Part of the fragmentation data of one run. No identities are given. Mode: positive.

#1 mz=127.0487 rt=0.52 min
83.045:7 83.975:7 84.958:17 100.943:7 102.969:9 127.048:100

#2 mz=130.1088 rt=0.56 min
85.048:14 86.095:4 88.081:7 113.078:3 114.971:2 115.974:4 120.021:8 130.106:100

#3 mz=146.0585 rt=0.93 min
118.964:7 128.050:38 129.909:6 130.084:10 131.963:5 135.002:5 136.950:7 142.038:22 146.058:100

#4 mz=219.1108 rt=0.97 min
90.055:45 103.071:47 116.032:44 118.048:32 136.074:26 160.114:28 182.065:28 184.094:42 196.957:34 202.108:66 207.056:34 209.071:73 217.102:100 219.112:61

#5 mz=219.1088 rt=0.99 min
90.055:20 103.072:13 126.040:16 151.028:16 154.055:11 184.094:32 190.041:13 195.054:11 202.106:31 208.046:13 209.067:15 212.955:11 217.107:100 219.111:30

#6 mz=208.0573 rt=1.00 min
87.043:14 89.058:7 100.986:5 103.036:12 117.058:4 128.047:9 129.056:5 146.058:100 147.061:11 163.092:10 171.097:4 185.011:4 190.052:8 197.031:3

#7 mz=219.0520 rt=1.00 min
84.078:8 116.031:8 124.068:8 128.003:8 142.088:9 157.077:11 162.074:8 163.003:8 173.104:8 190.083:11 202.105:21 207.051:14 209.063:13 217.102:100

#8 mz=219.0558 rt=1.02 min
90.054:45 112.988:34 130.047:54 148.060:68 172.129:36 209.062:93 209.089:52 213.978:73 217.099:87 219.055:100

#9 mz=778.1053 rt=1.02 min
157.082:100 158.090:11 180.055:11 242.852:9 250.968:8 378.113:9 398.454:10 491.932:9 561.168:8 630.963:9 660.992:9 692.501:8 708.304:12 762.872:11

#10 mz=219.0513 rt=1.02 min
84.031:13 85.059:21 112.991:16 115.003:21 123.077:15 133.015:19 149.008:22 167.015:20 176.992:21 177.013:16 198.021:26 209.073:40 217.103:100 219.049:32

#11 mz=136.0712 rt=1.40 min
106.979:10 116.926:7 136.074:100

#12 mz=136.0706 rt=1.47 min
98.984:8 99.002:6 117.945:10 136.070:100

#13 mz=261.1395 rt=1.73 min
86.094:100 127.040:27 128.053:27 130.048:29 132.100:83 170.094:27 183.973:30 198.116:20 216.048:20 219.041:22 233.068:32 244.120:46 245.223:25 251.087:31

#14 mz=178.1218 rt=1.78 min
89.058:5 113.096:7 119.047:11 136.928:8 148.055:8 152.964:9 155.973:12 158.979:11 160.073:6 178.119:100

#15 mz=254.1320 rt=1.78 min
87.043:12 89.058:57 103.038:52 119.068:5 121.084:9 131.066:17 133.054:4 133.085:62 147.064:6 151.096:7 207.123:38 235.122:5 239.149:100 247.020:4

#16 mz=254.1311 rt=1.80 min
87.043:10 89.058:36 103.037:45 121.084:14 131.067:10 133.083:25 147.067:3 151.094:8 177.111:6 207.121:32 208.122:4 235.118:7 239.147:100 254.129:5

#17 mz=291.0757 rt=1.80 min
104.963:16 113.106:16 145.015:12 163.025:20 166.057:15 177.043:50 195.053:18 207.049:15 218.050:12 221.074:35 228.086:13 242.920:16 265.104:18 289.090:100

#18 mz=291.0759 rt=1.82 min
123.001:7 133.019:7 152.101:7 164.041:11 170.111:7 207.057:7 215.067:8 247.115:7 248.030:13 261.063:7 265.095:12 281.123:8 289.087:100 291.078:67

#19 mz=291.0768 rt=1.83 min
177.039:13 208.056:7 212.133:7 227.201:12 228.071:7 231.084:16 237.042:11 239.075:6 240.012:7 247.091:6 250.968:8 289.034:9 289.085:76 291.074:100

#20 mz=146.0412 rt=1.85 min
81.004:15 84.959:21 100.991:11 119.001:12 121.960:8 122.993:13 126.042:61 132.978:21 133.035:12 133.166:16 134.041:12 135.051:12 138.995:18 146.042:100

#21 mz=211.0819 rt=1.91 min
136.923:10 186.959:5 188.999:13 207.049:8 211.081:100

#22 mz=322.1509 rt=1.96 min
167.092:4 183.012:3 207.056:3 219.150:3 263.025:4 276.138:3 277.103:5 287.853:4 288.111:3 288.883:4 295.086:4 303.039:5 303.141:100 304.143:6

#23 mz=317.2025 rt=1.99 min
87.041:100 99.079:14 131.072:27 133.085:10 149.060:17 151.040:10 175.095:33 177.113:27 205.882:10 219.116:11 224.017:12 228.071:9 263.149:32 264.157:15

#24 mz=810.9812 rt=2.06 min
128.069:24 138.055:18 168.065:10 170.085:11 176.078:11 188.090:100 189.096:16 236.076:10 239.098:16 295.125:12 398.428:11 422.009:12 596.436:11 608.229:31

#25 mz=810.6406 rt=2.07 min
126.055:27 138.055:17 170.079:53 171.079:14 188.089:100 204.084:22 218.066:30 377.186:10 388.139:10 423.156:10 608.234:31 609.231:13 784.494:11 793.280:11

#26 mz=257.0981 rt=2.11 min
83.049:4 84.955:4 89.056:4 116.108:4 170.075:4 171.080:3 196.097:12 212.063:4 218.921:5 231.024:5 239.144:6 248.901:5 254.964:4 257.097:100

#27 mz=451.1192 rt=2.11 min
136.060:8 138.085:7 140.997:6 145.050:6 203.089:8 236.025:8 331.171:15 357.087:7 361.118:8 372.922:7 417.052:9 448.902:8 449.106:9 451.123:100

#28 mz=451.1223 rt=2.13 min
81.080:9 136.082:9 190.960:8 239.088:6 269.137:8 280.028:8 282.122:7 303.977:6 331.171:23 385.321:7 402.947:6 405.123:8 449.138:8 451.122:100

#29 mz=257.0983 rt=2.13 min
89.057:13 117.950:5 122.056:9 138.043:7 169.104:7 181.924:7 223.069:6 231.084:5 235.036:8 235.141:5 239.145:22 255.157:7 257.099:100

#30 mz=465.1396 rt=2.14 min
131.010:11 140.014:9 188.086:8 195.057:16 222.002:9 244.999:7 283.116:9 289.128:9 289.165:10 313.038:8 410.980:9 430.040:12 463.173:17 465.134:100

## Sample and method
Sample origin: Homo sapiens
Mass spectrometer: maXis impact HD
Extract: 90% ethanol-water
Material: stool (fecal swab)
Method: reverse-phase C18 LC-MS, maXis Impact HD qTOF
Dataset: American Gut Phase 1 - Metabolomics
Tags: human, stool, fecal, metabolome
MassIVE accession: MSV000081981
